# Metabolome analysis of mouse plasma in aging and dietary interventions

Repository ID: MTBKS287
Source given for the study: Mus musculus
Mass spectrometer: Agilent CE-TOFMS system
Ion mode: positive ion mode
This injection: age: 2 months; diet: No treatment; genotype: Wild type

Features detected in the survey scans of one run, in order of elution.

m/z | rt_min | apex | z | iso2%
97.173 | 51.21 | 3.9e3 | - | -
93.089 | 51.23 | 4.9e3 | - | -
66.460 | 51.26 | 5.8e3 | - | -
93.054 | 51.26 | 5.2e3 | - | -
151.095 | 51.26 | 3.9e3 | - | -
67.190 | 51.27 | 3.2e3 | - | -
165.059 | 51.28 | 5.2e3 | - | -
134.997 | 51.28 | 5.0e3 | - | -
66.785 | 51.29 | 3.9e3 | - | -
66.823 | 51.29 | 3.7e3 | - | -
84.962 | 51.29 | 3.1e3 | - | -
66.160 | 51.30 | 1.3e4 | - | -
162.995 | 51.30 | 4.5e3 | - | -
93.088 | 51.31 | 4.5e3 | - | -
83.149 | 51.31 | 2.7e3 | - | -
66.399 | 51.33 | 5.9e3 | - | -
67.181 | 51.33 | 3.1e3 | - | -
68.019 | 51.36 | 4.4e3 | - | -
66.610 | 51.37 | 4.8e3 | - | -
66.483 | 51.38 | 5.4e3 | - | -
64.980 | 51.43 | 2.7e3 | - | -
93.051 | 51.47 | 5.0e3 | - | -
93.092 | 51.47 | 4.8e3 | - | -
66.728 | 51.47 | 4.2e3 | - | -
107.073 | 51.47 | 4.1e3 | - | -
151.095 | 51.47 | 3.9e3 | - | -
134.997 | 51.48 | 5.8e3 | - | -
153.035 | 51.51 | 6.1e3 | - | -
162.991 | 51.51 | 4.5e3 | - | -
135.027 | 51.51 | 2.9e3 | - | -
425.213 | 51.52 | 6.6e3 | - | -
66.766 | 51.52 | 3.9e3 | - | -
65.977 | 51.53 | 9.3e3 | - | -
66.676 | 51.53 | 4.4e3 | - | -
93.088 | 51.53 | 4.3e3 | - | -
107.069 | 51.55 | 3.7e3 | - | -
66.700 | 51.56 | 4.3e3 | - | -
97.171 | 51.56 | 4.1e3 | - | -
182.033 | 51.59 | 3.2e3 | - | -
66.196 | 51.60 | 9.8e3 | - | -
66.230 | 51.60 | 8.4e3 | - | -
162.996 | 51.61 | 3.4e3 | - | -
65.864 | 51.63 | 1.1e4 | - | -
68.023 | 51.63 | 4.0e3 | - | -
182.038 | 51.67 | 2.8e3 | - | -
68.021 | 51.68 | 4.1e3 | - | -
107.069 | 51.68 | 3.7e3 | - | -
65.878 | 51.69 | 1.1e4 | - | -
116.996 | 51.71 | 5.7e3 | - | -
93.089 | 51.71 | 4.8e3 | - | -
93.092 | 51.77 | 4.6e3 | - | -
66.521 | 51.78 | 5.0e3 | - | -
66.700 | 51.78 | 4.4e3 | - | -
66.606 | 51.79 | 4.8e3 | - | -
66.230 | 51.80 | 8.2e3 | - | -
165.059 | 51.80 | 4.1e3 | - | -
67.181 | 51.80 | 3.4e3 | - | -
425.220 | 51.81 | 6.9e3 | - | -
66.418 | 51.81 | 5.6e3 | - | -
66.559 | 51.82 | 4.7e3 | - | -
107.073 | 51.82 | 3.9e3 | - | -
66.841 | 51.83 | 3.7e3 | - | -
68.020 | 51.87 | 3.9e3 | - | -
151.095 | 51.88 | 4.1e3 | - | -
116.986 | 51.89 | 5.1e3 | - | -
66.291 | 51.90 | 7.3e3 | - | -
182.033 | 51.90 | 2.8e3 | - | -
385.291 | 51.90 | 2.7e3 | - | -
425.220 | 51.91 | 6.8e3 | - | -
116.996 | 51.92 | 6.1e3 | - | -
66.992 | 51.92 | 3.3e3 | - | -
134.997 | 51.93 | 6.6e3 | - | -
162.991 | 51.93 | 5.3e3 | - | -
165.063 | 51.93 | 4.8e3 | - | -
164.984 | 51.93 | 2.9e3 | - | -
153.030 | 51.95 | 7.2e3 | - | -
93.054 | 51.95 | 5.3e3 | - | -
93.092 | 51.95 | 5.1e3 | - | -
66.955 | 51.95 | 3.3e3 | - | -
425.213 | 51.99 | 7.2e3 | - | -
66.535 | 51.99 | 5.0e3 | - | -
457.353 | 51.99 | 3.0e3 | - | -
55.037 | 52.00 | 1.1e4 | - | -
93.050 | 52.01 | 5.3e3 | - | -
66.230 | 52.07 | 8.3e3 | - | -
107.069 | 52.07 | 4.8e3 | - | -
64.019 | 52.07 | 3.5e3 | - | -
162.995 | 52.08 | 4.0e3 | - | -
182.033 | 52.08 | 2.9e3 | - | -
65.785 | 52.12 | 1.3e4 | - | -
425.220 | 52.16 | 6.7e3 | - | -
67.247 | 52.16 | 2.7e3 | - | -
67.285 | 52.21 | 2.8e3 | - | -
66.160 | 52.23 | 1.3e4 | - | -
66.503 | 52.25 | 5.3e3 | - | -
116.996 | 52.25 | 5.2e3 | - | -
162.990 | 52.25 | 4.4e3 | - | -
165.058 | 52.28 | 4.7e3 | - | -
425.220 | 52.30 | 7.1e3 | - | -
65.939 | 52.31 | 9.9e3 | - | -
65.996 | 52.31 | 8.9e3 | - | -
66.578 | 52.32 | 5.2e3 | - | -
297.239 | 52.32 | 2.9e3 | - | -
66.230 | 52.33 | 8.2e3 | - | -
107.073 | 52.35 | 3.9e3 | - | -
93.091 | 52.37 | 5.0e3 | - | -
116.996 | 52.38 | 4.8e3 | - | -
151.089 | 52.39 | 4.4e3 | - | -
135.027 | 52.39 | 2.9e3 | - | -
65.995 | 52.40 | 9.2e3 | - | -
93.088 | 52.41 | 4.6e3 | - | -
64.979 | 52.41 | 2.7e3 | - | -
134.997 | 52.43 | 5.2e3 | - | -
151.095 | 52.45 | 3.8e3 | - | -
66.498 | 52.46 | 5.3e3 | - | -
66.681 | 52.46 | 4.6e3 | - | -
87.080 | 52.48 | 2.6e3 | - | -
66.029 | 52.50 | 9.0e3 | - | -
64.019 | 52.50 | 3.6e3 | - | -
116.986 | 52.51 | 4.8e3 | - | -
385.291 | 52.51 | 3.0e3 | - | -
66.456 | 52.53 | 5.4e3 | - | -
66.983 | 52.53 | 3.3e3 | - | -
67.309 | 52.53 | 2.7e3 | - | -
93.054 | 52.56 | 5.1e3 | - | -
66.676 | 52.56 | 4.2e3 | - | -
67.002 | 52.58 | 3.1e3 | - | -
425.213 | 52.59 | 6.8e3 | - | -
66.813 | 52.61 | 3.7e3 | - | -
297.239 | 52.61 | 3.0e3 | - | -
83.149 | 52.61 | 2.8e3 | - | -
311.254 | 52.62 | 4.7e3 | - | -
107.069 | 52.68 | 3.6e3 | - | -
135.027 | 52.68 | 2.6e3 | - | -
66.370 | 52.71 | 6.5e3 | - | -
68.023 | 52.73 | 4.0e3 | - | -
67.025 | 52.75 | 3.4e3 | - | -
55.037 | 52.76 | 1.1e4 | - | -
66.024 | 52.79 | 8.8e3 | - | -
66.549 | 52.83 | 4.9e3 | - | -
65.986 | 52.85 | 9.6e3 | - | -
93.054 | 52.86 | 5.4e3 | - | -
151.089 | 52.86 | 4.2e3 | - | -
107.073 | 52.89 | 3.9e3 | - | -
66.936 | 52.90 | 3.3e3 | - | -
385.291 | 52.90 | 2.7e3 | - | -
93.090 | 52.92 | 4.8e3 | - | -
116.991 | 52.93 | 8.1e3 | - | -
84.962 | 52.93 | 3.4e3 | - | -
162.995 | 52.95 | 4.4e3 | - | -
164.985 | 52.95 | 2.7e3 | - | -
66.230 | 52.98 | 8.1e3 | - | -
153.031 | 52.99 | 6.8e3 | - | -
67.219 | 53.00 | 3.0e3 | - | -
64.984 | 53.00 | 2.7e3 | - | -
425.213 | 53.02 | 6.5e3 | - | -
116.986 | 53.03 | 4.4e3 | - | -
377.323 | 53.03 | 3.1e3 | - | -
66.955 | 53.05 | 3.3e3 | - | -
97.171 | 53.06 | 7.0e3 | - | -
66.870 | 53.07 | 3.6e3 | - | -
66.211 | 53.08 | 1.0e4 | - | -
67.021 | 53.10 | 3.2e3 | - | -
68.076 | 53.11 | 2.6e3 | - | -
93.054 | 53.15 | 4.7e3 | - | -
135.022 | 53.15 | 2.8e3 | - | -
164.984 | 53.18 | 2.7e3 | - | -
93.092 | 53.19 | 4.8e3 | - | -
66.596 | 53.19 | 4.8e3 | - | -
68.017 | 53.20 | 4.4e3 | - | -
67.285 | 53.20 | 2.8e3 | - | -
457.353 | 53.21 | 3.0e3 | - | -
83.149 | 53.21 | 2.6e3 | - | -
65.935 | 53.26 | 9.6e3 | - | -
107.073 | 53.27 | 3.7e3 | - | -
66.371 | 53.29 | 6.3e3 | - | -
66.728 | 53.30 | 4.0e3 | - | -
55.037 | 53.32 | 1.1e4 | - | -
87.081 | 53.32 | 2.9e3 | - | -
66.196 | 53.33 | 1.0e4 | - | -
83.149 | 53.33 | 2.7e3 | - | -
151.095 | 53.36 | 4.2e3 | - | -
182.033 | 53.36 | 3.2e3 | - | -
197.229 | 53.36 | 2.7e3 | - | -
66.182 | 53.38 | 1.3e4 | - | -
66.441 | 53.38 | 5.5e3 | - | -
66.775 | 53.38 | 4.0e3 | - | -
66.757 | 53.39 | 3.8e3 | - | -
67.167 | 53.39 | 3.3e3 | - | -
165.063 | 53.40 | 5.0e3 | - | -
66.648 | 53.40 | 4.3e3 | - | -
66.296 | 53.45 | 7.3e3 | - | -
66.254 | 53.46 | 7.8e3 | - | -
66.286 | 53.46 | 7.4e3 | - | -
66.710 | 53.47 | 4.0e3 | - | -
425.213 | 53.50 | 6.8e3 | - | -
65.935 | 53.52 | 9.4e3 | - | -
55.037 | 53.53 | 1.1e4 | - | -
67.294 | 53.53 | 2.8e3 | - | -
66.794 | 53.56 | 4.0e3 | - | -
